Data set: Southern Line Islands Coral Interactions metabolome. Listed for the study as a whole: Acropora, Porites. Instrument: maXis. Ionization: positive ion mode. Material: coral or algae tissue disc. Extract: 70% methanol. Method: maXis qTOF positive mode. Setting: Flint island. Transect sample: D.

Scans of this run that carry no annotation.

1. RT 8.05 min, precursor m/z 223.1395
221.153	34
210.041	17
207.112	33
203.143	40
199.130	28
192.983	27
187.141	36
185.143	35
182.111	29
177.113	29
176.986	23
173.112	42
166.037	34
161.137	26
161.094	23
160.943	24
156.980	28
155.009	31
154.960	28
154.022	32
147.082	34
140.987	27
140.001	12
135.041	26
130.999	100
119.091	39
117.090	30
106.979	27
93.068	7
91.061	33

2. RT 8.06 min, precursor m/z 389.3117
387.222	43
374.244	39
373.290	40
372.318	39
361.210	49
347.225	39
344.196	49
343.195	100
337.240	47
333.184	40
325.958	43
277.112	44
263.181	46
263.122	39
222.141	39
214.128	39
208.765	39
206.048	49
199.024	40
197.133	47
187.159	41
161.136	43
157.105	44
149.058	44
149.020	40
147.118	47
145.102	39
139.030	50
134.104	43
131.084	39
123.112	40
119.089	46
110.070	44
107.086	46
105.067	69
95.083	43

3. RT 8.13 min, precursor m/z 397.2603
395.214	31
375.262	32
369.233	34
367.323	37
355.230	67
337.216	31
335.200	99
321.218	33
316.208	33
315.175	36
254.056	32
250.204	35
233.203	37
231.075	35
207.058	32
201.166	35
192.091	30
173.102	47
172.072	39
166.076	31
154.059	32
153.055	94
151.090	30
149.020	35
131.084	55
129.071	35
128.061	33
123.046	35
121.095	32
119.022	31
111.048	30
110.947	38
109.099	100
105.070	67
89.036	31
59.958	43

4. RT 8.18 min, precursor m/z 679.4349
642.452	64
620.384	64
604.603	100
567.105	65
518.258	62
433.302	70
432.304	64
411.174	58
404.282	73
378.321	62
376.346	71
376.331	58
376.223	59
375.227	82
371.243	58
370.211	64
367.220	67
365.311	79
363.139	58
337.174	64
336.228	58
321.179	59
301.182	59
297.687	64
296.143	58
289.922	74
287.238	73
279.189	67
277.055	65
223.061	59
209.111	62
184.074	65
181.084	58
143.026	74
137.093	83
135.050	70

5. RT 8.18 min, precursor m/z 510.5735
508.332	64
503.726	38
501.326	40
492.544	44
476.247	38
448.271	40
447.264	55
431.299	43
423.154	44
405.219	38
397.170	39
390.055	38
379.801	40
348.193	46
324.364	37
308.193	45
306.710	46
298.185	51
285.080	37
282.322	39
269.700	62
268.300	45
257.110	38
235.140	43
229.112	41
214.037	45
199.088	38
197.080	100
184.075	39
181.082	42
174.995	39
164.145	40
149.129	39
142.166	45
104.989	39
67.084	43

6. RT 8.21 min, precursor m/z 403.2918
401.319	33
386.276	78
385.273	100
385.226	31
379.236	29
364.299	35
363.284	56
362.233	35
359.270	33
347.207	31
346.891	30
335.182	28
331.211	35
315.161	30
263.165	42
237.113	42
218.090	37
209.082	33
198.855	29
181.098	44
170.099	36
166.076	37
159.117	36
154.072	32
153.059	28
149.029	31
145.998	30
143.086	30
141.077	36
135.122	29
133.064	30
131.006	32
127.036	31
123.077	39
97.061	33
93.075	36

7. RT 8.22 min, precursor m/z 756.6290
631.295	5
562.820	5
553.253	6
530.996	5
448.143	6
426.264	5
407.290	5
405.355	5
405.287	5
404.285	19
403.280	62
401.263	5
401.235	5
397.262	5
385.272	7
377.322	20
377.267	9
377.010	6
376.318	100
376.226	5
375.224	9
373.154	4
369.206	10
363.306	6
359.304	4
338.762	5
333.024	5
332.262	5
324.702	6
319.206	5
304.828	6
269.133	4
264.244	5
246.131	5
191.031	5
104.108	5

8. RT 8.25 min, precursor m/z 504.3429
488.381	100
470.277	65
457.289	85
447.276	68
445.322	89
444.307	99
443.395	60
443.311	58
442.323	58
413.305	61
395.258	68
392.299	72
392.200	83
391.320	78
391.208	86
385.228	60
375.231	69
337.240	61
334.253	65
333.217	67
320.733	63
297.688	71
295.158	58
254.135	75
236.125	58
223.088	57
208.137	92
198.082	58
197.081	96
190.132	67
181.126	71
179.064	67
155.069	57
152.040	57
124.083	63
112.994	63

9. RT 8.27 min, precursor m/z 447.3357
447.339	49
445.329	100
445.255	41
437.177	23
410.151	23
405.324	26
389.313	31
389.275	29
383.227	25
351.242	44
347.322	28
344.224	23
337.152	24
335.218	49
330.313	29
326.199	22
321.136	27
319.216	22
314.194	22
313.284	29
294.106	22
275.147	22
273.170	25
271.246	26
267.216	25
255.152	22
251.203	23
217.115	22
207.089	23
202.130	23
187.109	26
183.061	37
176.047	22
145.100	28
140.144	22
123.081	23

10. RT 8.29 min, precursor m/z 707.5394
705.413	5
705.373	6
670.950	5
670.450	7
655.435	6
646.427	5
583.788	5
525.452	8
499.373	5
457.125	6
438.839	5
403.280	6
396.296	17
395.293	38
394.293	5
373.226	9
364.860	6
362.170	5
340.112	7
339.142	5
337.227	5
336.291	5
336.222	25
335.219	100
331.218	7
328.208	5
321.893	6
277.083	5
243.177	7
242.262	6
211.096	6
187.115	6
167.088	5
165.026	5
137.131	6
124.077	5

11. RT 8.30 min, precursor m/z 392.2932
390.320	72
390.285	51
389.306	51
387.219	39
382.254	45
381.247	74
370.255	39
369.241	75
365.187	41
363.238	44
357.247	41
353.204	39
351.240	50
349.213	68
345.213	100
337.281	41
337.215	43
333.217	41
332.259	46
314.191	45
291.189	43
289.168	39
251.093	45
249.160	40
238.101	42
225.126	42
221.146	40
218.140	43
205.155	40
204.190	53
198.166	63
179.975	44
157.098	46
133.103	53
131.085	53
105.065	45

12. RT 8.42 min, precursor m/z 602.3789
599.556	89
598.911	72
547.309	80
545.401	80
544.372	83
543.359	72
542.369	74
521.389	78
465.333	83
435.268	98
358.184	72
348.208	78
336.214	85
327.159	70
319.151	81
309.215	80
304.178	89
301.129	98
298.928	96
292.154	70
284.153	87
279.160	70
277.142	81
247.168	74
247.097	81
233.170	76
227.173	72
219.137	93
215.128	72
206.094	93
175.132	81
168.088	100
167.111	80
165.024	78
105.069	78
95.091	74

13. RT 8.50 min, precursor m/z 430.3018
428.431	30
428.353	27
428.275	36
427.332	30
401.262	32
389.375	27
389.242	31
375.327	25
373.309	23
373.280	32
371.316	28
371.222	35
356.254	31
349.193	34
319.161	24
318.168	100
318.093	25
316.165	24
301.138	30
289.140	25
263.106	25
248.130	29
247.093	38
245.098	24
231.165	25
230.116	25
222.152	23
217.123	34
211.141	25
182.125	34
140.104	30
140.078	25
136.077	26
132.040	25
129.070	30
123.079	30

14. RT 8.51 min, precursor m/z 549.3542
547.389	68
546.436	50
546.393	75
489.312	89
461.243	53
452.298	44
389.222	45
378.228	100
377.369	46
377.186	88
376.229	45
332.204	43
323.279	44
322.165	42
308.211	42
304.160	53
287.194	42
280.161	42
279.156	51
277.141	50
276.162	87
271.164	59
253.143	42
233.160	47
233.118	51
226.082	40
221.153	42
216.137	65
190.992	42
189.074	49
179.102	48
179.073	49
177.110	46
137.110	40
107.086	49
85.024	42

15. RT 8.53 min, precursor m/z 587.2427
585.446	37
585.393	36
550.072	31
546.261	32
544.245	54
543.236	100
529.409	31
527.200	92
521.330	32
517.226	32
513.340	31
513.235	46
512.186	32
511.210	70
486.228	33
483.211	39
474.338	31
422.253	41
421.253	80
379.254	38
376.257	36
333.231	38
321.247	43
289.181	44
270.278	30
238.144	34
234.149	31
227.098	34
221.142	36
209.044	32
179.116	32
164.921	34
149.095	32
147.123	50
123.041	42
119.067	37

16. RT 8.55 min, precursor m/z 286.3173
284.297	100
275.134	43
273.131	36
241.130	36
240.132	59
228.140	37
228.116	32
226.116	44
224.151	48
222.102	41
219.105	41
202.161	45
196.159	39
190.124	38
187.153	33
186.181	34
186.125	40
185.119	39
184.075	31
183.117	44
183.013	39
180.175	41
173.131	80
172.085	38
167.047	39
159.112	48
158.160	35
144.143	46
131.083	38
129.065	48
123.022	48
121.095	35
118.070	44
117.069	56
116.106	47
105.073	47

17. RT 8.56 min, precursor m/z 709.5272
709.517	15
707.491	10
707.458	10
549.341	11
529.465	10
525.486	11
519.370	14
508.775	14
498.255	14
491.263	15
437.298	12
425.328	10
424.265	12
390.249	14
378.903	12
378.252	46
377.241	100
375.219	10
371.163	10
369.153	11
366.153	12
362.291	12
359.255	11
357.251	11
353.252	11
324.175	14
323.205	12
321.169	15
314.102	12
313.126	12
254.113	11
252.239	16
239.180	12
236.165	12
184.072	13
167.070	12

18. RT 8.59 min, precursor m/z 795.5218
633.445	30
521.304	45
493.267	35
447.272	27
409.306	65
378.210	22
361.303	23
359.258	94
333.232	38
331.262	24
331.228	100
297.252	32
285.221	48
261.135	22
259.145	22
257.185	31
253.199	21
221.175	31
216.913	32
201.165	46
191.113	26
184.072	76
173.133	38
163.114	22
161.097	30
159.116	23
149.129	23
147.115	22
133.099	24
131.087	31
129.055	68
119.083	22
113.061	22
105.069	22
105.037	30
95.085	22

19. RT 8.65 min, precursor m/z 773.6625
770.650	33
770.493	36
754.409	48
574.417	36
569.420	35
503.293	34
470.336	35
447.380	38
436.281	36
424.243	40
392.283	36
391.208	100
385.237	32
369.309	76
362.934	33
357.302	36
352.335	33
351.295	54
341.364	38
293.161	40
292.190	33
245.126	38
226.947	32
201.123	43
189.156	33
187.138	32
161.147	48
158.959	34
157.090	36
147.116	34
140.906	33
122.107	37
121.114	36
117.073	32
111.119	33
105.071	34

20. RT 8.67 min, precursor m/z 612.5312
610.499	48
610.342	63
609.369	48
609.261	46
540.850	50
499.398	40
490.463	42
462.240	42
407.317	40
331.225	46
318.224	44
308.151	42
303.231	49
298.212	40
297.208	100
295.189	43
269.005	40
267.271	42
262.248	72
261.121	54
257.251	42
251.092	63
229.151	40
227.149	41
226.952	41
198.976	42
195.180	44
173.128	47
173.095	52
149.131	46
144.104	56
133.085	41
129.090	52
121.102	46
119.084	43
110.099	44

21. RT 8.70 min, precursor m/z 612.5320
610.496	26
610.337	19
609.390	20
609.321	19
545.341	17
515.348	19
513.400	20
512.827	20
501.407	20
490.460	21
476.361	18
382.989	18
348.316	18
340.174	23
323.183	17
307.157	21
298.208	29
297.206	100
291.131	22
286.295	22
277.195	21
251.114	18
228.038	20
195.171	29
194.199	18
191.066	22
179.137	18
177.163	18
171.123	23
163.144	18
153.095	24
144.112	17
137.128	19
137.066	21
129.090	19
121.099	34

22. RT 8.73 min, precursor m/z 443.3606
441.356	98
413.352	72
413.174	52
403.326	66
401.246	80
401.199	64
399.236	80
397.226	80
384.240	58
374.263	58
332.312	72
329.134	80
327.231	78
325.300	74
321.196	76
319.180	62
283.271	94
281.232	62
265.189	50
265.147	88
255.155	74
249.225	96
249.146	92
231.032	100
219.098	78
216.180	94
207.206	70
205.115	66
195.106	74
189.055	70
181.044	78
151.148	66
149.019	64
123.041	50
111.112	82
107.086	90

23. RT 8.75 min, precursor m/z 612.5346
609.373	34
597.183	22
554.417	23
527.419	21
513.358	28
500.248	22
465.339	26
429.288	25
412.212	25
405.339	21
404.218	23
381.311	21
361.173	24
359.216	25
357.197	25
344.194	21
335.259	30
305.143	27
297.207	100
294.130	24
271.149	27
266.156	22
258.203	34
240.113	25
239.240	42
223.162	22
221.222	22
212.126	22
203.056	22
201.162	24
200.086	21
195.172	36
166.132	23
138.111	24
121.099	21
111.119	22

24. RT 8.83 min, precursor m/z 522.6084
519.303	100
488.342	45
483.249	44
468.260	45
465.503	58
464.400	44
459.351	49
452.269	56
433.266	55
417.328	44
407.194	56
401.307	52
399.245	45
380.240	49
333.264	45
305.141	51
304.269	45
293.172	70
270.309	47
267.128	51
255.190	51
225.120	47
225.086	53
209.111	55
206.895	52
205.041	47
204.110	47
197.111	63
197.083	56
167.139	44
152.119	70
143.112	64
136.138	53
135.118	71
123.042	45
99.048	52

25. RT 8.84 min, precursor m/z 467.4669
464.307	30
452.134	18
451.491	18
451.457	22
450.434	53
449.483	18
449.445	100
422.430	18
406.430	26
401.175	22
390.331	18
365.369	19
320.288	18
320.213	18
309.131	18
305.241	20
294.315	18
280.297	22
252.264	19
242.293	18
239.211	20
239.134	19
238.216	26
237.138	20
222.895	18
208.166	25
207.064	19
182.192	25
180.182	18
172.116	24
148.122	22
133.101	18
125.054	19
123.038	20
119.085	18
109.099	20

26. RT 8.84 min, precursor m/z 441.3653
441.361	100
438.659	11
423.347	14
417.324	24
379.228	16
351.238	14
345.159	13
341.019	18
340.181	11
340.104	15
324.074	10
298.357	15
285.255	19
277.248	14
274.277	16
262.952	13
246.134	23
245.198	16
243.015	10
239.122	21
203.022	18
197.128	17
179.063	20
178.166	12
175.111	20
163.152	16
153.171	17
149.136	21
135.115	19
133.101	16
133.069	20
114.921	14
112.998	18
111.104	17
107.090	20
95.085	16

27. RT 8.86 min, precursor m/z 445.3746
443.347	100
443.302	57
442.344	35
403.311	37
387.282	28
387.247	28
376.315	34
359.296	28
359.206	33
341.961	35
335.142	25
328.111	34
307.192	34
305.172	27
301.180	41
281.209	25
273.141	28
267.125	26
261.144	31
219.105	29
207.015	27
203.113	34
201.910	46
191.102	33
183.099	26
177.055	39
166.166	32
161.135	34
158.962	32
149.053	32
122.070	32
121.106	25
110.102	26
107.963	33
107.084	34
107.049	59

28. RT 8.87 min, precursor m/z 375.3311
373.298	36
373.271	60
373.221	91
357.240	89
355.200	100
344.874	13
344.276	15
331.262	58
316.226	91
313.200	62
299.187	64
267.158	51
267.106	75
255.235	82
251.092	82
245.139	22
237.129	75
224.959	65
202.980	82
200.986	49
191.179	62
184.029	64
183.040	49
177.113	82
177.066	53
164.148	82
161.099	87
157.100	58
149.042	36
149.025	65
121.067	78
109.110	60
56.008	91

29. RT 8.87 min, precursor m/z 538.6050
536.595	69
536.577	100
536.360	21
517.431	21
496.273	25
493.413	22
442.273	21
402.121	21
391.291	22
359.025	22
357.149	25
331.193	33
315.172	56
311.153	30
307.115	22
305.141	24
296.912	24
295.203	31
291.175	23
286.309	25
282.319	37
261.116	31
252.890	23
247.181	21
226.949	23
205.089	22
197.086	26
181.085	22
175.074	23
163.145	21
151.107	25
125.132	25
123.081	34
119.085	28
104.106	26
72.004	23

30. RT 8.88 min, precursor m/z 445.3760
443.399	41
443.349	100
443.292	34
443.267	56
442.406	37
387.356	37
377.312	34
376.323	34
376.284	43
375.321	52
363.276	43
361.287	43
359.175	35
317.168	33
291.188	37
289.144	42
280.912	37
277.171	39
276.115	47
273.147	36
269.152	46
261.141	40
239.140	36
233.082	47
232.107	49
205.197	33
177.163	65
175.071	33
171.120	34
157.098	38
154.123	38
141.060	33
139.074	35
133.025	39
123.041	47
109.101	52

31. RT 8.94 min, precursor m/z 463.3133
461.389	49
461.331	52
461.275	68
460.381	48
443.347	64
439.247	47
423.490	47
420.285	61
415.363	68
405.344	56
394.312	55
390.225	65
379.164	51
376.342	49
373.323	68
351.178	100
321.193	52
319.191	45
307.118	45
302.137	47
301.159	64
294.318	48
293.107	45
293.059	45
291.243	60
277.105	49
249.065	75
239.177	49
218.916	48
194.937	47
191.066	55
181.082	48
157.085	55
154.032	53
139.013	44
91.008	44

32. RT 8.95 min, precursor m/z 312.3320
310.308	76
310.195	49
278.801	88
254.189	63
252.042	55
238.153	78
201.076	69
196.114	69
193.160	47
189.036	73
187.097	67
187.046	76
169.103	73
169.007	61
158.107	41
157.065	43
137.056	71
135.118	90
129.156	43
121.101	100
109.097	71
107.963	63
107.084	88
100.990	65

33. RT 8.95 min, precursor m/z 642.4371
640.550	80
639.875	69
631.420	64
615.443	67
602.546	70
504.362	69
425.504	70
404.247	77
380.368	66
365.240	63
317.136	66
314.744	75
313.207	64
309.166	70
308.940	83
305.213	63
294.941	64
286.099	59
277.178	64
274.174	70
251.133	73
247.832	64
221.154	63
219.137	73
193.113	67
186.122	59
177.129	100
175.143	64
172.119	84
168.121	84
166.091	89
155.104	69
137.112	97
135.120	63
133.087	59
117.095	81

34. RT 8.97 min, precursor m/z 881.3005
879.646	28
878.686	20
793.573	19
677.446	19
672.523	25
657.388	19
620.833	21
609.902	28
575.422	19
521.945	18
511.333	22
504.407	23
501.319	19
487.160	19
474.103	35
473.104	77
472.113	25
471.461	18
471.258	22
471.099	100
470.964	18
461.364	21
458.130	21
445.216	18
443.375	20
410.179	25
404.219	19
349.131	21
334.130	20
325.107	22
305.217	24
303.266	19
276.192	24
261.170	18
241.093	18
226.953	19

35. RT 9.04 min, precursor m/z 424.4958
422.212	39
391.762	38
387.206	38
381.265	36
360.254	43
347.239	43
337.213	36
335.181	41
334.216	41
325.242	100
323.268	43
279.156	51
220.932	51
214.262	59
203.104	40
193.157	39
189.161	39
184.891	36
183.052	45
177.176	54
173.010	40
164.012	50
163.152	37
163.075	50
163.058	48
160.120	46
157.097	38
149.148	38
137.093	39
125.020	52
122.105	40
121.099	84
121.064	63
111.039	50
110.106	48
109.100	48

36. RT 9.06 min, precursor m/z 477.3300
475.425	29
475.345	34
475.307	68
475.248	28
475.162	28
450.133	37
436.277	40
421.228	29
417.303	43
409.191	34
389.308	29
367.188	28
366.385	29
366.190	67
365.194	85
354.063	29
343.161	37
341.242	28
323.178	30
317.164	32
307.170	28
263.129	69
254.078	32
253.065	34
251.038	27
219.172	31
193.044	34
191.179	34
179.113	28
177.092	42
172.118	27
171.855	29
171.065	53
153.055	100
151.114	42
121.109	42

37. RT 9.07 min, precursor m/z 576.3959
574.440	66
574.427	66
574.357	86
574.279	67
573.433	61
573.319	95
555.247	59
531.362	59
515.213	72
500.275	66
482.532	64
469.353	64
463.357	64
419.314	73
406.221	66
405.295	80
404.708	72
404.229	67
390.307	66
389.307	64
376.310	59
337.298	73
313.153	59
309.165	59
305.950	67
279.153	64
253.133	66
246.940	59
244.043	64
233.063	100
193.185	64
147.121	58
146.068	80
136.115	66
117.092	66
104.102	67

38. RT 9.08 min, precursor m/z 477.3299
475.193	13
429.272	13
417.378	19
417.304	14
415.347	15
414.272	15
387.344	14
377.145	14
375.323	13
368.140	13
365.193	100
354.060	16
305.172	19
292.160	25
282.318	15
281.900	14
279.213	13
268.144	14
263.126	15
253.071	24
236.097	14
235.168	16
224.097	14
223.097	13
207.104	14
171.066	14
167.072	15
164.079	15
154.059	13
153.055	100
133.977	13
127.119	15
123.112	16
111.865	20
109.099	17
104.981	14

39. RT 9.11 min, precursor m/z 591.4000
589.431	54
589.371	58
589.311	55
572.583	59
556.312	61
553.134	55
505.430	100
501.350	57
500.271	61
480.309	95
479.264	100
462.249	57
448.336	53
434.363	61
409.223	59
367.136	59
361.237	54
349.245	54
349.133	54
347.221	58
331.250	57
321.806	64
320.219	61
307.226	59
302.780	58
279.143	84
261.076	54
221.083	55
201.064	53
171.060	54
156.980	65
137.098	55
135.043	57
123.113	61
123.041	58
95.085	70

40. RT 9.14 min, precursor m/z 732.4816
730.447	100
729.491	51
728.968	25
671.460	28
655.902	25
605.362	37
598.224	25
584.450	25
557.407	25
545.331	25
534.422	26
515.245	30
478.324	41
477.311	37
475.418	28
448.299	30
419.245	25
401.266	28
394.877	28
391.183	28
375.250	33
367.166	27
365.186	30
362.915	26
346.166	30
319.145	25
299.158	27
279.155	27
279.118	28
277.108	38
259.154	31
240.073	25
218.116	26
213.110	25
180.009	32
101.064	25
